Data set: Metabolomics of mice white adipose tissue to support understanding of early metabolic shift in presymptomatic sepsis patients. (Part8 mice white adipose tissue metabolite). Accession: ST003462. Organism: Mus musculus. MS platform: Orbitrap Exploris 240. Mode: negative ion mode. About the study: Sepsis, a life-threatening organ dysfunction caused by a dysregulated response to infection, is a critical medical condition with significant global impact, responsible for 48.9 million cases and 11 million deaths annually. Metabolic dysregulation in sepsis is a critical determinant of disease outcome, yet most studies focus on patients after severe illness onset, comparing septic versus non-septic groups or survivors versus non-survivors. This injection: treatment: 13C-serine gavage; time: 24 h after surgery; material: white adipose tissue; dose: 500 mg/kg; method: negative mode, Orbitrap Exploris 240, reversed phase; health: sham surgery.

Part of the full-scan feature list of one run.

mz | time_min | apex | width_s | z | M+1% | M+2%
203.087 | 8.81 | 1.9e5 | 4 | - | - | -
494.228 | 8.81 | 1.9e5 | 4 | - | - | -
751.514 | 8.81 | 1.6e5 | 3 | - | - | -
469.264 | 8.81 | 1.5e5 | 5 | - | - | -
945.522 | 8.81 | 1.5e5 | 3 | - | - | -
647.206 | 8.81 | 1.4e5 | 6 | - | - | -
203.074 | 8.81 | 1.4e5 | 3 | - | - | -
677.461 | 8.81 | 1.4e5 | 3 | - | - | -
146.966 | 8.81 | 1.4e5 | 5 | - | - | -
833.539 | 8.81 | 1.4e5 | 3 | - | - | -
874.533 | 8.81 | 1.3e5 | 3 | - | - | -
569.306 | 8.81 | 1.3e5 | 4 | - | - | -
311.169 | 8.82 | 1.9e6 | 5 | 1 | 16 | -
456.304 | 8.82 | 3.8e5 | 3 | - | - | -
560.183 | 8.82 | 1.9e5 | 5 | - | - | -
620.222 | 8.82 | 1.7e5 | 5 | 1 | 51 | -
538.166 | 8.83 | 3.6e5 | 6 | - | - | -
693.211 | 8.83 | 3.1e5 | 6 | 1 | 36 | -
615.268 | 8.83 | 2.1e5 | 6 | - | - | -
627.225 | 8.83 | 1.9e5 | 5 | - | - | -
659.162 | 8.83 | 1.6e5 | 6 | - | - | -
546.199 | 8.84 | 1.1e6 | 3 | - | - | -
548.196 | 8.84 | 2.9e5 | 3 | 1 | 48 | -
721.488 | 8.84 | 2.5e5 | 2 | - | - | -
559.176 | 8.84 | 2.4e5 | 6 | - | - | -
384.161 | 8.84 | 2.0e5 | 7 | - | - | -
455.187 | 8.84 | 1.3e5 | 4 | - | - | -
309.174 | 8.87 | 3.2e6 | 4 | 1 | 17 | -
394.152 | 8.87 | 1.3e5 | 4 | - | - | -
68.996 | 8.90 | 1.2e6 | 3 | - | - | -
532.020 | 8.94 | 1.1e6 | 4 | 1 | 36 | 23
521.991 | 8.94 | 4.6e5 | 3 | 1 | 32 | 41
311.169 | 8.97 | 4.1e6 | 7 | 1 | 18 | 5
379.156 | 8.97 | 2.6e5 | 6 | 1 | 20 | -
68.996 | 9.03 | 1.2e6 | 3 | - | - | -
408.101 | 9.06 | 2.2e5 | 4 | - | - | -
418.130 | 9.06 | 1.6e5 | 4 | - | - | -
353.200 | 9.07 | 2.1e6 | 4 | 1 | 19 | 4
482.138 | 9.07 | 1.5e5 | 5 | - | - | -
68.996 | 9.08 | 1.3e6 | 12 | - | - | -
436.132 | 9.08 | 8.8e5 | 5 | 1 | 23 | 27
446.161 | 9.08 | 8.1e5 | 4 | 1 | 22 | -
472.109 | 9.08 | 4.9e5 | 5 | 1 | 20 | 61
393.250 | 9.08 | 3.7e5 | 5 | 1 | 28 | -
459.139 | 9.08 | 2.6e5 | 4 | 1 | 26 | -
495.115 | 9.08 | 2.3e5 | 4 | 1 | 25 | 44
514.148 | 9.08 | 1.5e5 | 4 | 1 | 27 | -
443.332 | 9.14 | 3.2e5 | 4 | 1 | 28 | -
532.220 | 9.14 | 2.0e5 | 4 | 1 | 40 | 34
542.249 | 9.15 | 1.9e5 | 3 | 1 | 43 | -
100.934 | 9.17 | 1.7e6 | 10 | - | - | -
421.227 | 9.19 | 3.6e6 | 4 | 1 | 22 | 3
123.902 | 9.19 | 2.3e5 | 45 | - | - | -
489.214 | 9.19 | 2.0e5 | 4 | 1 | 23 | -
397.227 | 9.20 | 1.0e6 | 4 | 1 | 22 | -
68.996 | 9.27 | 1.4e6 | 23 | - | - | -
398.072 | 9.27 | 6.5e5 | 4 | 1 | 18 | 69
408.101 | 9.27 | 3.8e5 | 4 | 1 | 23 | 35
421.079 | 9.27 | 1.9e5 | 4 | - | - | -
709.991 | 9.27 | 1.8e5 | 4 | 1 | 34 | 33
373.204 | 9.27 | 1.3e5 | 3 | - | - | -
418.130 | 9.27 | 1.3e5 | 4 | - | - | -
441.253 | 9.29 | 6.7e5 | 4 | 1 | 27 | -
100.934 | 9.35 | 2.0e6 | 3 | - | - | -
485.279 | 9.36 | 3.9e5 | 4 | 1 | 25 | -
492.195 | 9.42 | 2.9e5 | 10 | 1 | 25 | 36
293.179 | 9.43 | 2.0e6 | 4 | 1 | 15 | 4
529.306 | 9.43 | 2.8e5 | 4 | 1 | 30 | -
325.184 | 9.45 | 4.7e6 | 7 | 1 | 19 | 4
482.166 | 9.45 | 3.3e5 | 10 | 1 | 26 | 60
393.172 | 9.45 | 2.9e5 | 7 | 1 | 26 | -
471.115 | 9.45 | 1.5e5 | 7 | - | - | -
573.332 | 9.50 | 1.8e5 | 4 | 1 | 30 | -
68.996 | 9.65 | 1.1e6 | 5 | - | - | -
68.996 | 9.87 | 1.1e6 | 7 | - | - | -
337.206 | 9.96 | 8.2e5 | 4 | 1 | 18 | -
68.996 | 9.98 | 1.1e6 | 4 | - | - | -
606.039 | 9.99 | 3.9e5 | 4 | 1 | 39 | 23
596.010 | 9.99 | 1.7e5 | 4 | 1 | 49 | 57
564.331 | 10.04 | 2.2e5 | 5 | 1 | 33 | -
339.200 | 10.05 | 2.0e6 | 7 | 1 | 21 | 4
407.188 | 10.05 | 1.7e5 | 4 | 1 | 23 | -
68.996 | 10.06 | 1.3e6 | 6 | - | - | -
328.098 | 10.06 | 3.3e5 | 4 | 1 | 19 | -
91.912 | 10.10 | 1.6e5 | 128 | - | - | -
100.934 | 10.11 | 2.2e6 | 40 | - | - | -
100.934 | 10.22 | 9.2e5 | 5 | - | - | -
68.996 | 10.24 | 1.1e6 | 10 | - | - | -
381.232 | 10.27 | 5.4e5 | 5 | 1 | 22 | -
100.934 | 10.28 | 2.2e6 | 5 | - | - | -
100.934 | 10.34 | 2.1e6 | 7 | - | - | -
68.996 | 10.45 | 1.1e6 | 3 | - | - | -
223.901 | 10.45 | 1.4e5 | 16 | - | - | -
425.258 | 10.48 | 3.1e5 | 5 | 1 | 27 | -
469.284 | 10.61 | 2.0e5 | 5 | 1 | 26 | -
135.902 | 10.62 | 2.8e6 | 132 | - | - | -
68.996 | 10.63 | 1.2e6 | 22 | - | - | -
513.311 | 10.73 | 1.5e5 | 5 | - | - | -
223.901 | 10.74 | 1.4e5 | 15 | - | - | -
123.902 | 10.82 | 2.4e5 | 77 | - | - | -
68.996 | 10.87 | 1.1e6 | 5 | - | - | -
100.934 | 10.95 | 1.9e6 | 20 | - | - | -
223.901 | 10.96 | 1.4e5 | 11 | - | - | -
100.934 | 11.01 | 2.2e6 | 5 | - | - | -
125.873 | 11.01 | 1.6e6 | 231 | - | - | -
68.996 | 11.02 | 1.1e6 | 8 | - | - | -
100.934 | 11.11 | 2.3e6 | 24 | - | - | -
68.996 | 11.21 | 1.1e6 | 14 | - | - | -
223.901 | 11.29 | 1.4e5 | 32 | - | - | -
100.934 | 11.78 | 2.4e6 | 9 | - | - | -
133.907 | 11.89 | 2.0e5 | 213 | - | - | -
123.902 | 11.95 | 2.6e5 | 61 | - | - | -
223.901 | 11.95 | 1.3e5 | 14 | - | - | -
68.996 | 12.02 | 1.1e6 | 63 | - | - | -
100.934 | 12.27 | 2.3e6 | 5 | - | - | -
145.931 | 12.32 | 3.3e6 | 326 | - | - | -
129.867 | 12.33 | 1.8e5 | 326 | - | - | -
223.901 | 12.61 | 1.6e5 | 26 | - | - | -
102.949 | 12.68 | 4.0e5 | 121 | - | - | -
68.996 | 12.70 | 1.1e6 | 3 | - | - | -
114.918 | 12.81 | 1.4e5 | 246 | - | - | -
219.951 | 12.81 | 1.3e5 | 12 | - | - | -
100.934 | 12.94 | 2.1e6 | 15 | - | - | -
99.926 | 12.94 | 1.5e5 | 3 | - | - | -
68.996 | 12.97 | 1.1e6 | 18 | - | - | -
100.934 | 13.02 | 2.1e6 | 11 | - | - | -
454.135 | 13.02 | 3.2e5 | 6 | 1 | 21 | 61
464.164 | 13.02 | 2.4e5 | 7 | 1 | 26 | 34
100.934 | 13.18 | 1.9e6 | 12 | - | - | -
100.934 | 13.33 | 1.2e6 | 7 | - | - | -
102.949 | 13.46 | 3.9e5 | 53 | - | - | -
223.901 | 13.54 | 1.5e5 | 32 | - | - | -
100.934 | 13.61 | 2.0e6 | 9 | - | - | -
100.934 | 13.85 | 2.2e6 | 13 | - | - | -
100.934 | 13.93 | 2.0e6 | 5 | - | - | -
219.951 | 13.96 | 1.4e5 | 17 | - | - | -
100.934 | 13.99 | 1.2e6 | 5 | - | - | -
474.193 | 14.41 | 3.1e5 | 13 | - | - | -
68.996 | 14.43 | 1.4e6 | 45 | - | - | -
100.934 | 14.44 | 2.9e6 | 33 | - | - | -
412.192 | 14.44 | 8.1e5 | 11 | 1 | 31 | 5
464.164 | 14.44 | 2.5e5 | 14 | 1 | 27 | 34
425.170 | 14.44 | 2.1e5 | 11 | 1 | 28 | -
454.135 | 14.44 | 1.6e5 | 14 | - | - | -
402.164 | 14.44 | 1.4e5 | 11 | 1 | 25 | 21
450.184 | 14.44 | 1.3e5 | 14 | - | - | -
460.213 | 14.45 | 1.8e5 | 12 | - | - | -
223.902 | 14.62 | 1.4e5 | 54 | - | - | -
100.934 | 14.94 | 2.7e6 | 14 | - | - | -
